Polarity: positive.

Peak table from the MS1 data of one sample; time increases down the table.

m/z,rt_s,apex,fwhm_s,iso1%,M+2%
259.891,1077,2.8e1,4,-,-
263.870,1077,2.2e1,7,-,-
187.962,1077,2.1e1,7,-,-
403.815,1077,1.2e1,5,-,-
199.989,1078,2.6e1,5,-,-
405.795,1078,2.5e1,7,-,-
146.976,1078,2.4e1,9,-,-
127.458,1078,1.8e1,14,-,-
256.892,1078,1.7e1,3,-,-
351.869,1078,1.7e1,3,-,-
148.472,1078,1.3e1,5,-,-
166.452,1078,9.4e0,3,-,-
210.926,1079,4.8e1,3,-,-
110.520,1079,3.6e1,14,-,-
185.922,1079,2.2e1,3,-,-
183.984,1079,1.7e1,3,-,-
136.462,1079,1.6e1,7,-,-
426.854,1079,1.6e1,3,-,-
208.936,1079,1.5e1,3,-,-
185.918,1079,2.4e1,13,-,-
131.971,1079,2.4e1,13,-,-
109.020,1079,1.7e1,11,-,-
459.736,1079,1.4e1,5,-,-
185.961,1080,4.8e1,9,-,-
144.984,1080,3.0e1,8,-,-
143.960,1080,2.7e1,4,-,-
410.774,1080,2.1e1,2,-,-
457.765,1080,1.7e1,3,-,-
125.968,1080,1.5e1,8,-,-
276.886,1080,1.3e1,5,-,-
654.634,1080,1.0e1,4,-,-
305.866,1080,3.9e1,7,-,-
309.847,1080,2.7e1,3,-,-
125.961,1080,1.3e1,4,-,-
210.922,1081,4.4e1,4,-,-
223.912,1081,1.8e1,3,-,-
249.386,1081,2.3e1,4,-,-
578.677,1081,1.9e1,4,-,-
191.930,1081,1.8e1,6,-,-
127.455,1081,1.8e1,8,-,-
507.727,1081,1.1e1,5,-,-
338.844,1082,5.2e1,10,-,-
304.881,1082,2.1e1,5,-,-
260.880,1082,2.0e1,5,-,-
459.749,1082,1.6e1,5,-,-
173.952,1082,1.1e1,8,-,-
385.830,1082,5.5e1,9,-,-
126.964,1082,2.6e1,5,-,-
134.477,1082,1.7e1,8,-,-
225.898,1082,1.4e1,4,-,-
597.649,1082,9.1e0,4,-,-
117.937,1083,2.5e1,8,-,-
133.972,1083,2.2e1,13,-,-
486.756,1083,1.7e1,5,-,-
327.853,1083,1.2e1,4,-,-
165.989,1083,1.1e1,4,-,-
186.465,1083,1.0e1,8,-,-
455.763,1083,2.5e1,3,-,-
206.433,1083,1.7e1,6,-,-
191.934,1083,1.5e1,7,-,-
186.423,1084,1.4e1,6,-,-
242.887,1084,1.3e1,5,-,-
613.620,1084,1.2e1,6,-,-
230.887,1084,1.1e1,7,-,-
200.997,1084,9.9e0,8,-,-
236.947,1084,2.8e1,8,-,-
125.471,1084,2.0e1,10,-,-
431.759,1084,1.4e1,5,-,-
241.392,1085,1.3e1,5,-,-
539.702,1085,1.0e1,4,-,-
124.959,1085,1.0e1,11,-,-
336.853,1085,2.3e1,5,-,-
339.850,1086,1.8e1,6,-,-
129.959,1086,1.5e1,8,-,-
295.848,1086,1.2e1,4,-,-
138.990,1086,9.1e0,4,-,-
262.860,1086,2.0e1,5,-,-
369.749,1086,1.4e1,4,-,-
408.787,1087,3.8e1,4,-,-
414.750,1087,5.0e1,5,-,-
294.860,1087,1.1e1,3,-,-
562.664,1087,1.0e1,5,-,-
572.697,1087,9.8e0,3,-,-
310.849,1088,5.3e1,23,-,-
185.964,1088,2.9e1,5,-,-
410.775,1088,2.7e1,12,-,-
236.942,1088,1.6e1,7,-,-
134.475,1088,1.2e1,6,-,-
125.470,1088,1.8e1,8,-,-
112.016,1088,1.7e1,9,-,-
306.882,1088,1.2e1,3,-,-
263.866,1089,2.9e1,12,-,-
260.881,1089,1.4e1,5,-,-
145.934,1089,4.6e1,7,-,-
210.926,1089,2.3e1,5,-,-
144.937,1089,1.9e1,13,-,-
304.897,1089,1.9e1,5,-,-
134.477,1089,1.7e1,3,-,-
117.964,1089,1.3e1,5,-,-
126.966,1090,1.7e1,8,-,-
285.899,1090,1.4e1,5,-,-
261.858,1090,9.5e0,3,-,-
363.801,1091,3.1e1,4,-,-
408.781,1091,2.7e1,3,-,-
270.892,1091,1.1e1,4,-,-
562.648,1092,1.1e1,4,-,-
165.954,1092,1.1e1,4,-,-
156.968,1092,1.8e1,4,-,-
415.742,1093,1.6e1,3,-,-
183.992,1093,1.2e1,5,-,-
166.449,1093,1.1e1,11,-,-
124.956,1094,1.1e1,4,-,-
244.869,1094,1.9e1,4,-,-
144.933,1094,1.6e1,8,-,-
295.858,1094,1.3e1,6,-,-
117.938,1095,2.4e1,5,-,-
318.798,1095,1.8e1,6,-,-
131.935,1095,9.1e0,7,-,-
338.844,1095,4.8e1,7,-,-
154.994,1096,5.1e1,2,-,-
263.866,1096,3.8e1,9,-,-
509.711,1096,1.2e1,4,-,-
156.971,1096,1.8e1,3,-,-
108.962,1096,1.3e1,4,-,-
259.890,1097,3.3e1,9,-,-
414.741,1097,3.0e1,6,-,-
135.946,1097,1.4e1,4,-,-
248.865,1097,1.4e1,6,-,-
126.973,1097,1.3e1,4,-,-
143.963,1098,4.9e1,5,-,-
230.889,1098,1.2e1,4,-,-
143.961,1098,5.3e1,18,-,-
140.999,1098,1.4e1,3,-,-
415.753,1098,1.4e1,7,-,-
154.990,1099,4.0e1,5,-,-
305.877,1099,1.4e1,4,-,-
262.860,1100,1.9e1,5,-,-
287.887,1101,2.7e1,3,-,-
217.860,1101,1.1e1,10,-,-
112.958,1102,2.8e1,6,-,-
146.938,1102,1.7e1,3,-,-
145.959,1102,1.5e1,3,-,-
107.955,1103,1.6e1,9,-,-
144.938,1103,1.2e1,4,-,-
293.850,1104,1.9e1,4,-,-
110.016,1104,1.2e1,4,-,-
126.975,1104,9.1e0,3,-,-
259.891,1105,1.6e1,4,-,-
410.768,1106,1.0e1,6,-,-
236.943,1106,1.0e1,7,-,-
182.984,1107,3.3e1,5,-,-
111.020,1107,1.8e1,5,-,-
153.945,1107,9.3e0,8,-,-
140.960,1107,1.2e1,9,-,-
246.863,1108,4.9e1,11,-,-
144.938,1108,1.3e1,4,-,-
117.936,1109,3.2e1,15,-,-
112.958,1110,1.9e1,3,-,-
259.886,1110,1.6e1,4,-,-
293.847,1110,1.6e1,4,-,-
145.933,1112,4.7e1,19,-,-
262.862,1112,1.7e1,9,-,-
137.967,1112,9.1e0,3,-,-
338.843,1113,2.3e1,7,-,-
111.972,1114,1.5e1,8,-,-
163.943,1115,1.3e1,9,-,-
184.986,1115,1.6e1,12,-,-
275.889,1115,1.5e1,11,-,-
235.869,1115,1.5e1,7,-,-
112.962,1115,1.5e1,5,-,-
363.793,1116,1.7e1,13,-,-
107.952,1116,2.0e1,11,-,-
117.936,1117,4.3e1,4,-,-
263.865,1117,2.9e1,6,-,-
107.954,1118,1.9e1,8,-,-
139.021,1121,1.0e1,8,-,-
143.960,1122,4.9e1,27,-,-
186.960,1122,3.8e1,3,-,-
117.937,1123,4.8e1,9,-,-
146.940,1123,3.3e1,21,-,-
139.969,1123,3.2e1,5,-,-
114.964,1123,1.8e1,5,-,-
414.746,1123,1.6e1,9,-,-
235.874,1123,1.2e1,6,-,-
135.946,1124,4.4e1,13,-,-
159.971,1124,1.8e1,4,-,-
145.932,1126,5.0e1,10,-,-
234.938,1126,1.1e1,3,-,-
135.950,1127,3.2e1,4,-,-
246.865,1127,2.0e1,3,-,-
114.970,1128,1.5e1,6,-,-
139.027,1128,1.1e1,6,-,-
258.886,1128,3.0e1,11,-,-
100.933,1129,2.5e1,31,-,-
193.920,1129,2.1e1,6,-,-
117.939,1129,3.5e1,6,-,-
156.971,1129,1.3e1,3,-,-
235.871,1130,1.2e1,9,-,-
408.784,1130,1.5e1,8,-,-
128.953,1131,5.1e1,44,-,-
263.869,1131,2.0e1,11,-,-
163.943,1132,1.6e1,7,-,-
146.937,1133,2.3e1,7,-,-
414.745,1134,1.3e1,8,-,-
145.933,1136,4.8e1,3,-,-
193.918,1136,1.7e1,4,-,-
184.981,1136,1.2e1,4,-,-
408.796,1137,1.3e1,8,-,-
116.950,1138,1.0e1,5,-,-
114.965,1139,1.8e1,5,-,-
154.974,1139,1.2e1,3,17,-
262.867,1139,9.5e0,4,-,-
143.957,1140,3.3e1,3,-,-
142.966,1140,1.6e1,5,-,-
186.961,1141,2.7e1,8,-,-
241.880,1141,1.5e1,4,-,-
107.950,1141,2.1e1,4,-,-
163.943,1142,1.6e1,5,-,-
258.890,1143,2.6e1,8,-,-
143.961,1143,3.7e1,27,-,-
146.941,1144,2.7e1,22,-,-
142.961,1144,2.4e1,6,-,-
114.969,1144,1.4e1,7,-,-
100.932,1145,2.6e1,20,-,-
163.940,1147,1.9e1,6,-,-
414.742,1147,1.2e1,9,-,-
139.967,1149,2.3e1,3,-,-
258.892,1150,2.3e1,5,-,-
146.936,1150,2.0e1,5,-,-
115.959,1151,9.1e0,8,-,-
193.923,1152,1.6e1,9,-,-
107.952,1154,2.6e1,15,-,-
145.932,1155,5.4e1,10,-,-
156.973,1155,9.9e0,6,-,-
159.970,1155,1.2e1,5,-,-
408.790,1155,1.1e1,6,-,-
186.959,1156,2.2e1,5,-,-
195.923,1159,9.6e0,5,-,-
156.968,1160,9.9e0,9,-,-
130.968,1160,4.3e1,5,-,-
186.963,1161,1.9e1,4,-,-
100.933,1161,1.9e1,7,-,-
149.957,1161,1.1e1,5,-,-
114.968,1161,1.2e1,6,-,-
163.943,1164,1.8e1,7,-,-
